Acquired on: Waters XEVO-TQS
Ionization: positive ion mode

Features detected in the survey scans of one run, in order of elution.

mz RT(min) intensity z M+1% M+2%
849.034 9.06 5.1e7 - - -
465.617 9.06 5.1e7 - - -
849.290 9.06 4.8e7 - - -
848.970 9.06 4.8e7 - - -
465.809 9.06 4.6e7 - - -
465.873 9.06 4.5e7 - - -
658.003 9.06 4.5e7 - - -
464.785 9.06 4.5e7 - - -
465.681 9.06 4.4e7 - - -
498.781 9.06 4.3e7 - - -
695.070 9.06 4.2e7 - - -
695.326 9.06 4.2e7 - - -
788.281 9.06 4.1e7 - - -
695.390 9.06 4.1e7 - - -
820.226 9.06 4.1e7 - - -
629.002 9.06 4.1e7 - - -
717.413 9.06 3.8e7 - - -
629.066 9.06 3.7e7 - - -
655.186 9.09 9.3e7 - - -
654.545 9.09 8.6e7 - - -
465.425 9.09 6.3e7 - - -
68.808 9.09 5.9e7 - - -
498.013 9.09 5.7e7 - - -
761.073 9.09 5.6e7 - - -
464.849 9.09 5.5e7 - - -
700.448 9.09 5.2e7 - - -
700.640 9.09 4.9e7 - - -
671.959 9.09 4.8e7 - - -
465.745 9.09 4.8e7 - - -
115.878 9.09 4.7e7 - - -
699.871 9.09 4.7e7 - - -
716.772 9.09 4.6e7 - - -
499.358 9.09 4.6e7 - - -
499.486 9.09 4.5e7 - - -
820.162 9.09 4.2e7 - - -
498.973 9.09 4.1e7 - - -
695.454 9.09 4.1e7 - - -
695.198 9.09 4.0e7 - - -
695.262 9.09 4.0e7 - - -
498.269 9.09 3.9e7 - - -
696.030 9.09 3.9e7 - - -
499.614 9.09 3.7e7 - - -
695.518 9.09 3.6e7 - - -
659.091 9.09 3.6e7 - - -
744.044 9.09 3.6e7 - - -
497.565 9.13 8.0e7 - - -
497.885 9.13 6.9e7 - - -
700.255 9.13 6.2e7 - - -
497.949 9.13 6.0e7 - - -
700.896 9.13 5.4e7 - - -
700.960 9.13 5.4e7 - - -
700.832 9.13 5.2e7 - - -
701.024 9.13 5.1e7 - - -
701.088 9.13 5.1e7 - - -
116.135 9.13 5.1e7 - - -
849.098 9.13 5.1e7 - - -
699.935 9.13 5.0e7 - - -
116.199 9.13 4.9e7 - - -
700.704 9.13 4.9e7 - - -
116.070 9.13 4.8e7 - - -
701.152 9.13 4.7e7 - - -
116.006 9.13 4.7e7 - - -
521.445 9.13 4.7e7 - - -
521.381 9.13 4.6e7 - - -
700.576 9.13 4.6e7 - - -
672.599 9.13 4.5e7 - - -
521.318 9.13 4.5e7 - - -
700.768 9.13 4.5e7 - - -
701.216 9.13 4.4e7 - - -
701.280 9.13 4.3e7 - - -
521.510 9.13 4.3e7 - - -
658.643 9.13 4.3e7 - - -
671.895 9.13 4.3e7 - - -
672.727 9.13 4.2e7 - - -
628.873 9.13 4.2e7 - - -
673.111 9.13 4.2e7 - - -
701.344 9.13 4.1e7 - - -
744.557 9.13 4.0e7 - - -
498.845 9.13 4.0e7 - - -
744.236 9.13 3.9e7 - - -
658.899 9.13 3.8e7 - - -
658.323 9.13 3.7e7 - - -
659.027 9.13 3.6e7 - - -
521.702 9.13 3.6e7 - - -
788.025 9.13 3.5e7 - - -
655.890 9.16 7.6e7 - - -
497.757 9.16 6.6e7 - - -
68.936 9.16 6.5e7 - - -
69.128 9.16 6.3e7 - - -
69.000 9.16 6.1e7 - - -
848.650 9.16 5.6e7 - - -
68.680 9.16 5.2e7 - - -
761.201 9.16 5.1e7 - - -
657.811 9.16 5.0e7 - - -
69.320 9.16 5.0e7 - - -
849.226 9.16 4.7e7 - - -
521.574 9.16 4.3e7 - - -
68.616 9.16 4.3e7 - - -
498.909 9.16 4.3e7 - - -
499.294 9.16 4.3e7 - - -
499.166 9.16 4.2e7 - - -
672.919 9.16 4.2e7 - - -
414.909 9.16 3.5e7 - - -
848.010 9.19 5.2e7 - - -
848.778 9.19 5.0e7 - - -
565.493 9.19 5.0e7 - - -
565.301 9.19 4.6e7 - - -
565.557 9.19 4.3e7 - - -
565.365 9.19 4.2e7 - - -
565.621 9.19 4.1e7 - - -
565.237 9.19 4.1e7 - - -
565.813 9.19 3.8e7 - - -
565.685 9.19 3.6e7 - - -
565.173 9.19 3.5e7 - - -
148.154 9.23 7.2e7 - - -
147.642 9.23 7.1e7 - - -
588.156 9.23 5.8e7 - - -
588.028 9.23 5.8e7 - - -
587.900 9.23 5.7e7 - - -
587.964 9.23 5.2e7 - - -
587.836 9.23 4.6e7 - - -
414.973 9.23 4.4e7 - - -
171.976 9.26 8.7e7 - - -
172.040 9.26 8.4e7 - - -
172.104 9.26 7.8e7 - - -
172.168 9.26 7.7e7 - - -
171.848 9.26 7.7e7 - - -
171.912 9.26 7.7e7 - - -
171.784 9.26 7.4e7 - - -
171.656 9.26 7.3e7 - - -
171.720 9.26 7.3e7 - - -
172.232 9.26 6.8e7 - - -
172.296 9.26 6.8e7 - - -
171.592 9.26 6.2e7 - - -
172.360 9.26 5.5e7 - - -
267.835 9.33 6.0e7 - - -
265.850 9.33 5.6e7 - - -
266.042 9.33 5.4e7 - - -
265.658 9.33 5.4e7 - - -
267.899 9.33 5.2e7 - - -
265.722 9.33 5.1e7 - - -
268.028 9.33 5.1e7 - - -
265.594 9.33 5.0e7 - - -
267.707 9.33 4.9e7 - - -
267.643 9.33 4.9e7 - - -
268.091 9.33 4.9e7 - - -
267.771 9.33 4.8e7 - - -
267.963 9.33 4.5e7 - - -
266.107 9.33 4.5e7 - - -
265.530 9.33 4.5e7 - - -
268.156 9.33 4.4e7 - - -
267.579 9.33 4.3e7 - - -
266.171 9.33 4.3e7 - - -
267.515 9.33 3.9e7 - - -
265.466 9.33 3.8e7 - - -
268.220 9.33 3.8e7 - - -
267.451 9.33 3.2e7 - - -
268.284 9.33 3.1e7 - - -
266.299 9.33 3.1e7 - - -
268.348 9.33 2.8e7 - - -
147.578 9.36 7.6e7 - - -
148.026 9.36 7.0e7 - - -
147.706 9.36 6.9e7 - - -
147.898 9.36 6.7e7 - - -
147.834 9.36 6.6e7 - - -
147.962 9.36 6.6e7 - - -
265.914 9.36 5.4e7 - - -
265.978 9.36 5.2e7 - - -
167.045 9.36 5.1e7 - - -
166.853 9.36 5.1e7 - - -
167.109 9.36 4.9e7 - - -
265.786 9.36 4.8e7 - - -
167.173 9.36 4.8e7 - - -
138.933 9.36 4.6e7 - - -
139.061 9.36 4.3e7 - - -
166.725 9.36 4.3e7 - - -
138.997 9.36 4.1e7 - - -
138.869 9.36 4.1e7 - - -
139.253 9.36 4.1e7 - - -
138.804 9.36 3.9e7 - - -
144.120 9.36 3.8e7 - - -
266.235 9.36 3.6e7 - - -
138.740 9.36 3.5e7 - - -
181.646 9.36 2.7e7 - - -
265.402 9.36 2.6e7 - - -
181.133 9.36 1.6e7 - - -
181.005 9.36 1.6e7 - - -
143.864 9.36 1.2e7 - - -
182.862 9.40 6.3e7 - - -
183.118 9.40 5.7e7 - - -
182.798 9.40 5.7e7 - - -
182.670 9.40 5.6e7 - - -
182.606 9.40 5.1e7 - - -
182.542 9.40 5.0e7 - - -
473.300 9.40 3.6e7 - - -
473.364 9.40 3.5e7 - - -
154.942 9.40 3.5e7 - - -
473.172 9.40 3.4e7 - - -
473.044 9.40 3.3e7 - - -
473.108 9.40 3.3e7 - - -
